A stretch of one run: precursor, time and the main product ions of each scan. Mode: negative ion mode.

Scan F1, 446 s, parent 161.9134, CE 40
(115.9206) 100
(161.9131) 16
(144.8908) 3
(74.0246) 1
(78.9588) 1
(61.9881) 1

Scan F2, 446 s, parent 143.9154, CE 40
(99.9257) 100
(143.9156) 8
(88.0394) 2
(92.9385) 2

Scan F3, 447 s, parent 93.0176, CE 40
(74.9907) 100
(76.9876) 60
(73.0114) 53
(65.0394) 30

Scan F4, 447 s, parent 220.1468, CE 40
(220.1470) 100
(205.1234) 24
(148.0524) 6
(205.1450) 2
(202.8517) 1
(156.0656) 1
(55.0443) 1

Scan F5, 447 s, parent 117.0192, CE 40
(99.9257) 100

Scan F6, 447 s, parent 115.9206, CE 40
(99.9257) 100
(115.9206) 38

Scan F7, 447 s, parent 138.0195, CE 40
(109.0249) 100
(95.9344) 68
(78.9590) 56
(115.9207) 50
(94.9901) 29
(112.9386) 10
(108.0214) 9
(111.9389) 7
(59.9279) 7

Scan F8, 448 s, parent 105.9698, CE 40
(59.9963) 100
(78.9590) 67
(105.9701) 5
(65.0145) 2
(53.8919) 2
(73.9578) 2

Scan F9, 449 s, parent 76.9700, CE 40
(76.9699) 100
(59.9671) 2
(59.9850) 1

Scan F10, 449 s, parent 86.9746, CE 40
(78.9590) 100
(72.9929) 17
(59.0137) 14
(57.0346) 3

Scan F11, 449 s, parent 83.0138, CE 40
(83.0138) 100
(55.0186) 86

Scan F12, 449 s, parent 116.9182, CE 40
(99.9257) 100

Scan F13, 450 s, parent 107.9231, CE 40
(99.9257) 100
(100.9254) 13
(107.9265) 8
(90.9234) 7
(57.0486) 5

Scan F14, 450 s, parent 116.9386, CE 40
(99.9256) 100

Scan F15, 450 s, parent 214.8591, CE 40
(197.8565) 100
(214.8593) 76
(114.9339) 40
(116.9284) 38
(97.9311) 9
(78.9591) 4
(171.0768) 4
(153.0919) 4
(186.8215) 3
(55.9362) 3

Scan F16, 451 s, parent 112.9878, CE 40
(68.9957) 100
(112.9856) 7
(85.0292) 6
(57.0342) 3
(71.0497) 2

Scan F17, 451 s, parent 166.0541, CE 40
(68.9956) 100
(124.0150) 66
(79.9572) 40
(96.0202) 12
(80.9566) 5
(83.0137) 4
(78.9589) 4
(97.0042) 3
(151.0067) 3
(142.0257) 3

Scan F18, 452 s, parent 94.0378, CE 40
(76.9700) 100
(94.0378) 59
(66.0347) 5
(75.9902) 3
(78.9589) 2

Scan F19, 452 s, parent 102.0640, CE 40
(102.0640) 100
(73.0294) 97
(59.0137) 11

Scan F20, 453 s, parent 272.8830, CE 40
(116.9284) 100
(272.8831) 27
(61.9881) 5
(99.9256) 4
(78.9590) 3
(236.8618) 3
(254.8724) 3
(180.9003) 2
(100.9336) 1
(194.9057) 1

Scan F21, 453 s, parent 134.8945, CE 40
(109.9419) 100
(76.6516) 2
(88.0547) 2
(73.3152) 2
(53.9736) 2
(65.5966) 2

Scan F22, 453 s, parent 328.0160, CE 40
(116.9284) 100
(99.9256) 4
(166.0536) 3
(68.7938) 2
(171.3726) 2
(221.7374) 2
(298.4071) 2
(55.8883) 2
(115.5176) 2
(66.3267) 2

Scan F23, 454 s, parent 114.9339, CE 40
(114.9340) 100
(97.9312) 22
(71.0501) 5
(71.0137) 2

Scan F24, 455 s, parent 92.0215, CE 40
(75.9901) 100
(74.9907) 27
(75.9943) 16
(92.0215) 14
(60.9667) 7
(59.9671) 7
(65.0143) 4

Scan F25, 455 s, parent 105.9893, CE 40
(59.9963) 100
(78.9589) 66
(105.9892) 14
(65.0140) 2
(64.0192) 2

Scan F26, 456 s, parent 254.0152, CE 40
(61.9882) 100

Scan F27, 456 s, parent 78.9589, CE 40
(78.9589) 100
(76.8751) 1

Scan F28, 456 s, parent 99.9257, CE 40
(99.9257) 100
(58.0295) 6
(50.9523) 1

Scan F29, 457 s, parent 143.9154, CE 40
(99.9257) 100
(143.9158) 10
(114.0194) 2

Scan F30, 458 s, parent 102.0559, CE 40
(102.0557) 100
(73.0295) 51

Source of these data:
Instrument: Thermo Q Exactive HF-X Orbitrap
Preparation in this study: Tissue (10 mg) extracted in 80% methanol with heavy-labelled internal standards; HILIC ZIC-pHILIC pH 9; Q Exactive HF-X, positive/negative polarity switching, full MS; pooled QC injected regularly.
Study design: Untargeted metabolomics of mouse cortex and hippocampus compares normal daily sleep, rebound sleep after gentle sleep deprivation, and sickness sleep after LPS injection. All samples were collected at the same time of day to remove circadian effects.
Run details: run type: pooled QC; method: data-dependent MS/MS, negative mode; chromatography: HILIC; SeQuant ZIC- pHILIC (150 x 2.1mm,5um); material: Brain
Data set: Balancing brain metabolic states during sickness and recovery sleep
